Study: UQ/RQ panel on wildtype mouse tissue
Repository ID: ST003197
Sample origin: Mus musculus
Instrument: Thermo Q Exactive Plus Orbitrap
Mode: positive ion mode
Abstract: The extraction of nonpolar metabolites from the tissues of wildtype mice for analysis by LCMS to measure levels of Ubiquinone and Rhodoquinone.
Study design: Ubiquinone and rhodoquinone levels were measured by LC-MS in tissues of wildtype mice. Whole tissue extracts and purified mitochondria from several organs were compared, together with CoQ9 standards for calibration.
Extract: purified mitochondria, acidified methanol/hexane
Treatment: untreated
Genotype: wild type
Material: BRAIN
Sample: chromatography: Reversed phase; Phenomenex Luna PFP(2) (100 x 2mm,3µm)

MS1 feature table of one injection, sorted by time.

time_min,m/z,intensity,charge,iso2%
4.57,992.748,4.8e4,-,-
4.57,692.625,3.9e4,-,-
4.57,985.758,3.7e4,-,-
4.57,697.634,3.0e4,-,-
4.58,964.779,6.2e4,-,-
4.58,722.497,6.1e4,-,-
4.58,710.643,5.3e4,-,-
4.58,724.647,5.1e4,-,-
4.58,614.544,3.9e4,-,-
4.58,644.209,2.2e4,-,-
4.59,638.435,6.4e4,-,-
4.59,674.593,3.0e4,-,-
4.61,795.610,5.6e4,-,-
4.61,662.444,5.3e4,-,-
4.62,764.674,8.9e4,1,-
4.62,732.642,4.1e4,-,-
4.62,634.630,3.9e4,-,-
4.63,956.868,1.1e5,-,-
4.63,686.402,9.3e4,-,-
4.63,720.531,8.3e4,-,-
4.63,633.449,4.4e4,-,-
4.63,791.687,2.2e4,-,-
4.64,649.633,9.9e4,-,-
4.64,611.456,5.3e4,-,-
4.64,763.649,4.9e4,-,-
4.64,626.595,3.7e4,-,-
4.64,646.493,2.4e4,-,-
4.65,733.550,8.8e4,-,-
4.65,622.578,6.0e4,-,-
4.65,766.515,5.6e4,-,-
4.65,696.633,5.6e4,-,-
4.65,652.612,4.2e4,-,-
4.65,624.504,4.0e4,-,-
4.65,757.637,4.0e4,-,-
4.65,702.543,3.5e4,-,-
4.65,909.760,3.1e4,-,-
4.65,627.452,2.5e4,-,-
4.66,666.643,1.1e5,1,49
4.66,686.554,1.1e5,-,-
4.66,650.625,6.5e4,1,-
4.66,631.622,6.0e4,-,-
4.66,689.628,4.2e4,-,-
4.66,922.776,3.9e4,-,-
4.66,644.214,3.1e4,1,-
4.66,671.593,2.6e4,-,-
4.66,669.622,2.5e4,-,-
4.67,624.601,9.3e4,1,-
4.67,857.694,8.8e4,-,-
4.67,902.692,8.8e4,1,-
4.67,722.653,8.0e4,-,-
4.67,950.774,7.0e4,-,-
4.67,921.592,6.6e4,1,-
4.67,886.713,5.7e4,-,-
4.67,607.567,5.4e4,-,-
4.67,746.651,5.2e4,-,-
4.67,721.641,5.2e4,-,-
4.67,924.785,5.2e4,-,-
4.67,600.471,5.1e4,-,-
4.67,638.572,4.9e4,1,-
4.67,895.729,4.8e4,-,-
4.67,919.736,4.3e4,-,-
4.67,930.737,4.0e4,1,-
4.67,750.668,3.8e4,-,-
4.67,974.762,3.8e4,-,-
4.67,891.714,3.6e4,-,-
4.67,932.755,3.3e4,-,-
4.67,908.595,2.9e4,-,-
4.67,749.544,2.8e4,-,-
4.67,601.455,2.5e4,-,-
4.68,853.690,1.1e5,-,-
4.68,984.818,5.7e4,-,-
4.68,927.779,5.1e4,-,-
4.68,691.516,4.4e4,-,-
4.68,913.728,3.7e4,-,-
4.68,944.730,3.6e4,1,-
4.69,862.642,9.0e4,-,-
4.69,839.714,7.1e4,-,-
4.69,644.591,6.3e4,1,-
4.69,977.780,6.2e4,-,-
4.69,899.732,4.5e4,-,-
4.69,693.477,2.9e4,-,-
4.70,920.737,6.6e4,-,-
4.71,676.610,1.1e5,-,-
4.71,840.563,4.9e4,-,-
4.71,707.498,4.4e4,-,-
4.71,716.544,4.0e4,-,-
4.72,817.469,1.0e5,-,-
4.72,748.546,6.4e4,-,-
4.72,865.682,5.8e4,-,-
4.72,642.505,4.7e4,-,-
4.73,798.372,1.1e5,1,-
4.73,708.252,8.9e4,-,-
4.73,713.438,6.2e4,-,-
4.73,612.513,3.7e4,-,-
4.74,633.412,1.1e5,-,-
4.74,681.678,9.9e4,-,-
4.74,838.580,9.1e4,-,-
4.74,796.540,8.4e4,-,-
4.74,615.624,8.3e4,-,-
4.74,650.641,8.2e4,-,-
